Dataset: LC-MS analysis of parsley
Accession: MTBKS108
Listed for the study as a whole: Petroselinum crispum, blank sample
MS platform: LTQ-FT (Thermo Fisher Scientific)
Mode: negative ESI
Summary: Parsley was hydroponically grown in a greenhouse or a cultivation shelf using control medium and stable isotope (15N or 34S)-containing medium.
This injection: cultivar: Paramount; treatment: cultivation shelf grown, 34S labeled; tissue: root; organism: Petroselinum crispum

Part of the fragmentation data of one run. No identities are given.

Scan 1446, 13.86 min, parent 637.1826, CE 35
> 40 %	295.1052, 337.1672
10–40 %	503.4332
≤ 10 %	619.1193, 346.2245, 299.0833, 276.8029, 328.2175, 294.0347, 350.3394

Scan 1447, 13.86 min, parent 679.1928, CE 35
> 40 %	643.2933, 661.1277
10–40 %	323.3483

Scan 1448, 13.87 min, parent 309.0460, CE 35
> 40 %	291.1309, 273.1613
10–40 %	255.1836, 133.0316, 254.0228, 272.1857, 180.0616
≤ 10 %	290.1648, 162.0290, 144.1075

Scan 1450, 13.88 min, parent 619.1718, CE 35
> 40 %	587.2570, 429.2495, 543.2784
10–40 %	601.3406, 471.2635
≤ 10 %	525.3432, 569.3510, 411.3048, 575.3423, 453.2561

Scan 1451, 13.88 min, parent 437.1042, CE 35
> 40 %	261.2857, 419.0276, 175.0626, 337.0292, 333.1551
10–40 %	305.2847, 309.1256, 186.1068, 377.1412, 308.0546

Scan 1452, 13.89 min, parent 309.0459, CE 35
> 40 %	133.0104, 272.1202, 254.0737, 290.1104
10–40 %	291.0591, 255.1705, 179.0363, 273.1795, 174.9417, 161.9348

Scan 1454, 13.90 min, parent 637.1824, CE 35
> 40 %	295.1021
10–40 %	337.2398, 619.3825
≤ 10 %	385.2441, 533.2792, 427.2871, 503.5789, 315.2467, 529.0820, 293.7001

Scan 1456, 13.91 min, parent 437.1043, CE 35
> 40 %	305.2591, 370.2067, 214.2627, 349.2128, 261.2137, 375.3994, 241.2486, 265.2077
10–40 %	354.9739, 419.1635

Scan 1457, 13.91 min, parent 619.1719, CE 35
> 40 %	587.3503, 429.2533, 543.3517
10–40 %	471.3120, 601.3362, 525.2841
≤ 10 %	411.3124, 453.2055, 569.2787, 393.2212

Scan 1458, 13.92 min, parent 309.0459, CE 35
> 40 %	132.9744, 272.1108, 254.0618, 290.0705, 291.0893
10–40 %	273.1498, 255.1339, 175.0113, 179.1308, 143.0223

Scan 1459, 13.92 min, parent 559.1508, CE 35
> 40 %	383.2590, 528.4734
10–40 %	400.3896, 256.9183, 241.2143, 306.1537, 175.1283, 443.6824
≤ 10 %	523.0515, 351.0453

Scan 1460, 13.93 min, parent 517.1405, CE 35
> 40 %	473.4341, 499.2975
10–40 %	394.3185, 370.3935
≤ 10 %	486.1790, 315.1548

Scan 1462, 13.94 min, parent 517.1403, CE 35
> 40 %	429.9562, 480.2777
10–40 %	499.3282, 340.8375, 454.4098, 457.2523, 410.7278, 383.2728, 455.5323
≤ 10 %	394.2908

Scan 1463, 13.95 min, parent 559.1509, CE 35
> 40 %	362.8408, 477.3312, 523.2463, 383.0919, 347.1832, 467.2032, 394.2346, 541.5108
10–40 %	524.3361, 305.8596

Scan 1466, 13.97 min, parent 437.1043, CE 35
> 40 %	419.0892, 305.1800, 303.0276, 337.1436
10–40 %	418.4326, 377.0976, 243.1497, 259.0079, 383.0744, 392.8831

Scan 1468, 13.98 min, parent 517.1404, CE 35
> 40 %	499.3217, 457.2800, 481.3644
10–40 %	402.2265, 191.9458, 315.2073, 344.9559, 306.2575, 401.3475, 459.2716

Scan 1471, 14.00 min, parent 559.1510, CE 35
> 40 %	383.3046, 541.3863
10–40 %	347.3115, 524.1567, 363.2401, 351.1944, 175.0754, 272.2408
≤ 10 %	372.0150, 477.2529

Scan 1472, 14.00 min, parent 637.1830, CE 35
> 40 %	295.2446
10–40 %	619.3941, 337.3660, 618.2358
≤ 10 %	508.2103, 379.0374, 328.2223, 593.1725, 567.5007, 429.3219

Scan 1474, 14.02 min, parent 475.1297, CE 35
> 40 %	299.0807
10–40 %	132.9871, 336.9957, 457.3943, 174.8565
≤ 10 %	261.1559, 209.0752, 385.0798, 268.8793, 341.1782

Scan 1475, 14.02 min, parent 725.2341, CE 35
> 40 %	383.2327

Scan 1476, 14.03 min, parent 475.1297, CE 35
> 40 %	389.2115, 457.1529
10–40 %	458.3878, 299.0675, 342.2617, 371.2168, 154.1028, 300.1311
≤ 10 %	273.0889, 439.3092

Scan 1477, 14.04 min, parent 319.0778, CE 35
> 40 %	301.0421
10–40 %	239.0849

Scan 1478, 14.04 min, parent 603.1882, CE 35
> 40 %	543.3514, 471.2805
10–40 %	525.3052, 585.2175, 469.1071, 427.1048
≤ 10 %	411.1169, 493.2531, 511.3542, 261.0112

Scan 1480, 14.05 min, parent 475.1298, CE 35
> 40 %	389.2288, 458.3580
10–40 %	323.2869, 330.2350, 342.1663, 457.4325
≤ 10 %	390.3557, 299.3007, 396.3842, 341.0682

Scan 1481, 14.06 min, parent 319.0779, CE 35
> 40 %	301.0472
10–40 %	239.0594

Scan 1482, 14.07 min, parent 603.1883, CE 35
> 40 %	543.2656
10–40 %	471.1796, 525.3262, 571.2414
≤ 10 %	585.3644, 567.2969, 339.1575, 493.3403, 379.1916, 261.0685

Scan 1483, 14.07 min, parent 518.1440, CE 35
> 40 %	500.2119
10–40 %	380.2818, 341.9434, 403.2793, 427.9730, 400.7784, 313.2068, 225.1093, 301.9547
≤ 10 %	267.8828

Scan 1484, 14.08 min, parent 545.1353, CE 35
> 40 %	369.2096
10–40 %	207.0855, 527.3709, 509.2106, 513.1516, 503.2196, 203.0565, 322.9160, 465.3139, 483.2630

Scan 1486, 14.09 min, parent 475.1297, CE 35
> 40 %	389.1769
10–40 %	457.2527, 458.2708, 341.3145, 342.2752, 300.2246, 329.1963, 268.9840
≤ 10 %	338.2092, 323.9444

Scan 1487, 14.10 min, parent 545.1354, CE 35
> 40 %	369.2883, 527.1118, 243.0894
10–40 %	465.4373, 207.0029, 341.1931, 513.5582, 283.1612
≤ 10 %	323.2692, 501.2103

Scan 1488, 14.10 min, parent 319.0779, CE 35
> 40 %	301.1182
10–40 %	239.0660

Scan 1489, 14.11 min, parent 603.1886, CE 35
> 40 %	543.3148, 471.3188, 585.2664
10–40 %	525.1121, 571.3983, 469.0651, 260.9080, 560.9819
≤ 10 %	361.2458, 411.3383

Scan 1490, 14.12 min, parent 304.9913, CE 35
> 40 %	132.8979
≤ 10 %	114.9712, 260.0722, 200.0983, 242.0845

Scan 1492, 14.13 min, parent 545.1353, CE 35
> 40 %	369.2338, 202.9701, 527.4415
10–40 %	348.9471, 455.0501, 392.2982, 427.5029, 365.1575, 465.3818, 526.8238

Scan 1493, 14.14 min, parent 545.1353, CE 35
> 40 %	204.0892, 342.0165, 528.2006, 503.7302
10–40 %	372.1461, 485.2032, 203.0644, 369.2619, 483.2953, 186.0712

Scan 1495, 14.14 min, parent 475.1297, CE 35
> 40 %	304.9568, 343.1177, 459.0544
10–40 %	389.3024, 387.1423, 213.2224, 289.1426
≤ 10 %	334.9825, 433.3174, 415.2297

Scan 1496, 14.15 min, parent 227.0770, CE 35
> 40 %	181.0131

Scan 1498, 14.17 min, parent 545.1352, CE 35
> 40 %	203.1031, 342.0084
10–40 %	369.2402, 285.9712, 528.2542, 412.0660, 204.0727, 207.2551, 242.9900, 502.4866

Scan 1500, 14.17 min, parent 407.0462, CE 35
> 40 %	363.2930, 202.7905, 345.2322
10–40 %	323.0106, 244.1390, 260.8028, 272.8386, 214.8377, 369.1900, 389.1534

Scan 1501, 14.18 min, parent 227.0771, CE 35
> 40 %	181.0002

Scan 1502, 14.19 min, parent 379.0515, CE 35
> 40 %	341.2631, 203.1194
10–40 %	361.0863, 132.9250, 242.2017, 343.2383
≤ 10 %	217.0951, 199.9521, 334.9833, 205.0881

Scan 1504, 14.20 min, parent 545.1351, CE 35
> 40 %	341.9454, 203.1415, 528.0135, 204.0625
10–40 %	369.3234, 370.1149, 527.1503, 511.3395, 374.0733, 485.2443

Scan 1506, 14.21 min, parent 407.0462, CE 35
> 40 %	203.1322
10–40 %	186.9371, 273.2778, 291.0002, 200.8487, 369.3029, 221.1547, 389.2362
≤ 10 %	347.1112, 315.0095

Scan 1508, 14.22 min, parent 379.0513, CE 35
> 40 %	341.2592
10–40 %	361.0691, 203.0693, 133.0227, 241.0359
≤ 10 %	134.9119, 204.7974, 245.0823, 335.2469, 318.9671

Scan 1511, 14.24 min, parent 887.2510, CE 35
> 40 %	682.3574, 683.1600
10–40 %	653.1546, 681.2885, 645.7266, 868.4053, 657.4619

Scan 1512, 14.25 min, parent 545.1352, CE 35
> 40 %	413.0568, 343.0562, 202.9781
10–40 %	205.0222, 204.0680, 504.0389, 529.4584
≤ 10 %	323.3715, 375.0959, 502.9316

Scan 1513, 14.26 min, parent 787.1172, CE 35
> 40 %	444.9501
10–40 %	427.1294, 382.9688, 768.4625, 653.2943, 545.2636
≤ 10 %	582.4938, 240.9478, 686.6010, 482.4736

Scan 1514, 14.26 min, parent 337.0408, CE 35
> 40 %	277.0986

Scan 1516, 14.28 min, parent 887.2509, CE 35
> 40 %	383.0805
10–40 %	683.2933, 645.3271, 869.3583, 682.5624, 843.4239, 643.5384, 765.6588
≤ 10 %	856.5262, 752.7296

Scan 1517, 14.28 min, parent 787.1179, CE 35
> 40 %	445.1635
10–40 %	427.2068
≤ 10 %	545.0830, 769.2936, 241.1327, 296.8950, 443.2848, 582.9849, 314.6967, 383.0600

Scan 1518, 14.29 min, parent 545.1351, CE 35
> 40 %	413.0661, 343.0908, 203.0335
10–40 %	204.1402, 205.0966
≤ 10 %	457.1735, 375.0773, 342.0624, 370.0253, 467.3180

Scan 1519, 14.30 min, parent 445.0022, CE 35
> 40 %	202.9990

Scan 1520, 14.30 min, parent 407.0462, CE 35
> 40 %	202.9952, 283.8410
10–40 %	254.1322, 379.2291, 364.1770, 291.0493, 368.9810, 389.4605, 240.8957
≤ 10 %	288.0279

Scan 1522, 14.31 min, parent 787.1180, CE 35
> 40 %	445.0436
10–40 %	427.0339, 545.3307, 769.3348, 383.2670, 233.0648
≤ 10 %	240.9368, 291.0805, 415.2508, 582.8283

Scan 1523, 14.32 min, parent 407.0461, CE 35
> 40 %	202.9916, 204.0486
10–40 %	310.0660
≤ 10 %	364.2083, 257.8680, 391.0169, 303.2186, 217.9114, 319.6884, 308.0980

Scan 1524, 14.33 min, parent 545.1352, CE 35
> 40 %	413.1249, 203.0350, 205.0964
10–40 %	203.9993, 343.1713
≤ 10 %	503.3764, 432.2399, 374.9095, 529.0594, 434.7001

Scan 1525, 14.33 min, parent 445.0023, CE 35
> 40 %	203.0560

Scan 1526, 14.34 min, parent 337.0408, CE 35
> 40 %	277.1811
≤ 10 %	202.9235, 198.9414, 112.9737

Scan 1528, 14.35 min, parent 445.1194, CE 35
> 40 %	203.0578
≤ 10 %	240.9104

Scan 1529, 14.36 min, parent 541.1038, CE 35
> 40 %	272.1177, 333.0527, 408.1862, 365.1946, 379.2017, 409.2204
10–40 %	443.1044, 427.4535, 198.8740

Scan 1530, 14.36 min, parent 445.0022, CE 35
> 40 %	202.9929

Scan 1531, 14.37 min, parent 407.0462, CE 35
> 40 %	389.9980, 337.1841, 364.1795, 308.2522, 204.0401
10–40 %	273.2378, 244.0278, 320.8065
≤ 10 %	285.3580, 371.3279

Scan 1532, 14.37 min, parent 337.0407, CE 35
> 40 %	277.1373
≤ 10 %	198.9180, 292.9744, 115.0313, 174.9329

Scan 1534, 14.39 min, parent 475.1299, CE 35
> 40 %	132.9669, 430.7191, 457.1477
10–40 %	293.2775, 455.3136, 414.1629, 428.9889, 275.0168
≤ 10 %	456.2144, 329.1487

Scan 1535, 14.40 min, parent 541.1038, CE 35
> 40 %	198.9933, 379.0269, 154.9914, 452.9515, 443.4070
10–40 %	409.0502, 340.8793

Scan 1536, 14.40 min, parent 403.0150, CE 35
> 40 %	305.2047, 287.1564, 291.1566, 315.1940, 226.7897
10–40 %	384.9114, 359.0129, 257.0278, 324.0690, 253.1292

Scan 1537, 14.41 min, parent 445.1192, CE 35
> 40 %	202.9879
≤ 10 %	427.1119, 341.1104

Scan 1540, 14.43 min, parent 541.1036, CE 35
> 40 %	198.9221
≤ 10 %	154.8698

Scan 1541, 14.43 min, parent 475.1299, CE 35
> 40 %	430.9218
10–40 %	385.1298, 236.8966, 386.8872
≤ 10 %	457.2292, 275.1169, 132.9137, 456.2765, 206.9588

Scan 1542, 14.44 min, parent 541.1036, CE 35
> 40 %	198.9907, 200.0354
≤ 10 %	155.9214, 155.0521, 451.3923, 342.1114, 402.3802, 367.2648, 380.2870

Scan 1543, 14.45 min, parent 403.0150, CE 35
> 40 %	305.1187
10–40 %	287.1122, 383.9149, 331.0926, 359.8651, 256.0918, 273.0170, 291.2076
≤ 10 %	198.8993, 314.8440

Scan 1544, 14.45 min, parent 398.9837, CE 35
> 40 %	199.0195
10–40 %	154.9344
≤ 10 %	355.1137, 311.0579

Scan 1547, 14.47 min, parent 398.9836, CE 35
> 40 %	198.9399
10–40 %	154.9777
≤ 10 %	136.9123

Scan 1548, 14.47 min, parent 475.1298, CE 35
> 40 %	430.9618
10–40 %	237.0070, 386.9496, 132.9857
≤ 10 %	456.2050, 429.1178, 336.3714, 340.7533, 395.1877, 199.1153

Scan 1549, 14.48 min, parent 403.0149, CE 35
> 40 %	305.0681
10–40 %	384.7369, 359.2346, 154.8707, 227.2728, 332.1385, 266.8255, 198.9368, 372.4192
≤ 10 %	256.7874

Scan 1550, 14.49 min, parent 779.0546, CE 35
> 40 %	392.9974, 436.9652, 737.6113
10–40 %	397.2455, 616.3873, 747.4754, 646.4601, 237.1018, 265.1696, 574.9665

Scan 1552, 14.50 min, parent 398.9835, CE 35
> 40 %	198.9845
10–40 %	154.9169
≤ 10 %	136.9957

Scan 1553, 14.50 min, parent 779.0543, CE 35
> 40 %	436.9119, 761.1581, 687.8393
10–40 %	529.2509, 735.6338, 494.1378, 392.9959, 646.5577
≤ 10 %	645.6347

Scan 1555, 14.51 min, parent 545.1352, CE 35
> 40 %	203.0626
10–40 %	198.9886, 429.4448
≤ 10 %	455.1671, 156.9313, 447.1888, 369.1854, 345.0965, 457.1606, 247.0226

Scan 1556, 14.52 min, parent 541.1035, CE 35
> 40 %	198.9456, 200.9904
10–40 %	200.0131, 154.8488
≤ 10 %	409.1612, 157.0072, 342.9893, 155.8567, 455.7408

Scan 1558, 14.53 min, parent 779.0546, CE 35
> 40 %	436.9900, 392.8580
10–40 %	535.0174, 547.4326, 737.3557, 442.7537
≤ 10 %	747.3427, 579.3812, 719.4285, 587.3890

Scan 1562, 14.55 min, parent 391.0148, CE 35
> 40 %	199.0164
10–40 %	287.0449, 256.9008, 190.9854, 372.9916
≤ 10 %	154.8410, 302.9493, 331.0963, 345.3207, 328.9795

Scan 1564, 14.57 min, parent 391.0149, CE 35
> 40 %	199.0230
10–40 %	190.9795, 257.0106, 154.9079, 287.0316
≤ 10 %	372.9694, 328.9365, 274.9538, 191.9971, 303.0413

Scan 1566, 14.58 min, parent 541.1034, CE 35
> 40 %	198.9803, 199.9937, 200.9190
10–40 %	154.9884, 445.0668, 267.2378
≤ 10 %	409.0829, 157.0254, 524.5682, 221.0369

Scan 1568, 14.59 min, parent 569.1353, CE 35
> 40 %	350.9846, 316.9739, 389.2328, 406.9675, 550.9963
10–40 %	524.3250, 274.9260

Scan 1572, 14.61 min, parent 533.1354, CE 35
> 40 %	516.2152, 472.9043, 417.6010, 359.3509

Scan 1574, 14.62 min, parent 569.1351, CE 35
> 40 %	551.2791, 465.0470, 262.7373, 449.2429
10–40 %	423.0937, 440.8477, 307.7994, 286.0623

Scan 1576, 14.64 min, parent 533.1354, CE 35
> 40 %	515.0268, 445.2250, 353.2613, 333.1497

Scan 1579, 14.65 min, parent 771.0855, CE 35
> 40 %	429.1199
10–40 %	237.0100, 411.1893, 305.0261, 741.6432, 570.9247, 683.7177
≤ 10 %	753.3138, 733.2598, 281.2729

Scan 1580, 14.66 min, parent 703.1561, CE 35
> 40 %	198.9096
≤ 10 %	485.4617, 585.9854, 498.6716, 360.9233, 613.5384, 511.2852, 503.4142, 510.6613, 685.4861

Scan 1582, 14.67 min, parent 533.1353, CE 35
> 40 %	375.3820, 515.0391, 416.9371
10–40 %	497.5781

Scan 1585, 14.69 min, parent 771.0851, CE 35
> 40 %	428.9564, 410.9897
10–40 %	349.1863
≤ 10 %	570.0389, 252.9956

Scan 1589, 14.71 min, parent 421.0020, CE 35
> 40 %	190.9577
≤ 10 %	220.9633, 377.0833, 173.0332

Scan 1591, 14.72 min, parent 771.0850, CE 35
> 40 %	429.0405
10–40 %	753.4457, 533.3665, 618.6815, 325.1256, 673.1386, 578.8920, 726.9844
≤ 10 %	510.9153, 570.6974

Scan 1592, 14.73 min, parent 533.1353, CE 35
> 40 %	436.1031
10–40 %	323.2421, 515.6728, 370.3644, 472.3316, 382.9453, 419.1948, 498.0677
≤ 10 %	336.6974

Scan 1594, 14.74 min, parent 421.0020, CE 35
> 40 %	190.9930
≤ 10 %	220.9356

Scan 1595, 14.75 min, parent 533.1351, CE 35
> 40 %	436.0684, 516.1774
10–40 %	445.9537, 401.1495, 342.1813, 414.0801
≤ 10 %	313.2285, 370.3900, 434.0348, 430.9805

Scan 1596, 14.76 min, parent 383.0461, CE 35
> 40 %	341.2835, 338.9568, 365.4508
10–40 %	292.9590, 207.1350, 147.0872, 270.7909, 295.0354, 320.9587, 242.8916

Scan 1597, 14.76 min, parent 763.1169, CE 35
> 40 %	420.9197
10–40 %	558.2639, 454.5489, 252.0817
≤ 10 %	562.9511, 244.1959, 403.2801

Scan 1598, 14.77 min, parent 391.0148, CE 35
> 40 %	191.0451, 217.0722, 218.0904, 198.8877, 192.0046, 374.0468, 304.8217
10–40 %	373.1075, 306.1387, 259.2002

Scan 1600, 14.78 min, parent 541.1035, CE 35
> 40 %	199.0171
≤ 10 %	154.8937

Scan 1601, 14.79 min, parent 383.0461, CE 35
> 40 %	365.2299, 341.2267, 242.9961, 338.8922, 295.1999, 207.1933, 323.2775
10–40 %	196.9444, 292.9875, 283.2814

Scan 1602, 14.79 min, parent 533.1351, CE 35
> 40 %	435.8334
10–40 %	489.7039, 443.9882, 436.4455, 272.3027, 472.2100
≤ 10 %	342.0538, 433.9870, 353.3094, 421.4401

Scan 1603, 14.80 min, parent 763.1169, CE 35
> 40 %	421.0875
10–40 %	588.8509, 403.0037, 571.0759, 363.1039

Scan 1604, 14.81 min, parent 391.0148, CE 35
> 40 %	217.0028, 191.9242, 217.9904
10–40 %	191.0031, 216.2261, 200.2193, 302.0011, 305.1577
≤ 10 %	111.0595, 348.3008

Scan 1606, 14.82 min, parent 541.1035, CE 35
> 40 %	198.9848
≤ 10 %	155.0139

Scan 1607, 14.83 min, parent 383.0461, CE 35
> 40 %	341.2281, 323.0947, 365.1980, 346.3586, 243.2462, 278.9373
10–40 %	267.2629, 271.0830, 295.0915, 240.9642

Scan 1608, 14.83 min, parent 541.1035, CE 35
> 40 %	199.0313, 200.0873, 444.0754
10–40 %	374.0773
≤ 10 %	155.0111, 442.2059, 362.0634, 341.6586, 317.9874, 380.3628

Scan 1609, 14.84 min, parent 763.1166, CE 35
> 40 %	421.0944
10–40 %	273.1106, 571.0515

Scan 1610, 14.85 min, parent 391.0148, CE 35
> 40 %	191.9505, 218.0826, 217.0800
10–40 %	191.0525, 374.1443, 110.9109, 197.1669, 200.1243, 240.0985
≤ 10 %	285.8010

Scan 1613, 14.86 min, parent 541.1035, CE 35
> 40 %	198.9568, 200.0019
10–40 %	443.9260
≤ 10 %	156.0033, 173.0124, 496.1833, 355.8015, 155.0934, 438.2928

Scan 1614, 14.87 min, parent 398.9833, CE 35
> 40 %	198.9788
10–40 %	154.9150
≤ 10 %	171.0844

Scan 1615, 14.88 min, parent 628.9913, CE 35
> 40 %	437.0113
10–40 %	333.2095
≤ 10 %	530.2991, 525.3115, 610.5524, 437.8302, 532.4300, 429.4412, 390.3523, 529.4615

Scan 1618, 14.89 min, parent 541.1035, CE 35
> 40 %	199.0033
10–40 %	199.9975, 443.9045, 342.0647
≤ 10 %	154.9197, 488.1234, 500.9918, 524.1564, 380.3208

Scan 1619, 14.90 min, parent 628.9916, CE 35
> 40 %	437.0972
≤ 10 %	332.8704, 437.8698, 611.3769, 429.0910, 315.0147, 610.6392

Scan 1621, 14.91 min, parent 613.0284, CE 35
> 40 %	421.0416
≤ 10 %	403.0067, 317.0872

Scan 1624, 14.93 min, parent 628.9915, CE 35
> 40 %	437.1002
10–40 %	531.1385
≤ 10 %	436.0034, 611.2659, 419.1942, 525.2318, 228.9962, 546.4145, 372.1422, 193.0754

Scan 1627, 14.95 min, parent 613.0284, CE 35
> 40 %	421.1359
≤ 10 %	403.1317, 316.7656, 493.2424, 595.1461
